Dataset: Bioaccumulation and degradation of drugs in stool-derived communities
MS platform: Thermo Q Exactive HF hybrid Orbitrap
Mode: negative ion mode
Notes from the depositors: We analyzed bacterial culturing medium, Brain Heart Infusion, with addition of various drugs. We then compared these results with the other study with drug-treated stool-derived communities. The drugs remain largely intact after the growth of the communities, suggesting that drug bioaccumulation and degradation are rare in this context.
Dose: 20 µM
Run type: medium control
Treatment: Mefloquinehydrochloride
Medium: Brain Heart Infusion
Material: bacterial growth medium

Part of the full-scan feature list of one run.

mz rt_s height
144.066 49 9.0e6
216.087 49 1.6e6
111.019 50 7.8e7
291.099 50 2.0e7
209.012 50 7.8e6
169.991 50 5.7e6
126.001 50 3.9e6
164.986 50 2.5e6
82.953 50 2.4e6
188.092 50 2.1e6
190.054 50 1.1e7
130.087 51 2.1e6
342.088 52 7.1e6
91.003 52 3.7e6
226.120 52 9.8e6
287.089 54 3.5e6
240.135 54 4.3e6
241.119 54 6.2e7
89.023 54 1.6e7
483.246 54 4.6e6
281.124 54 3.8e6
244.082 55 2.3e6
115.039 55 2.3e6
206.997 55 2.8e7
423.115 55 1.8e7
191.073 55 3.4e6
413.086 55 3.3e6
619.236 55 2.2e6
491.103 55 2.1e6
89.038 55 2.1e6
89.008 55 2.0e6
440.105 55 1.7e6
117.018 56 8.4e6
136.991 56 2.5e6
325.150 56 1.9e6
467.141 56 2.0e7
218.103 57 3.9e7
189.057 57 2.8e7
188.061 57 7.2e6
144.029 57 5.2e6
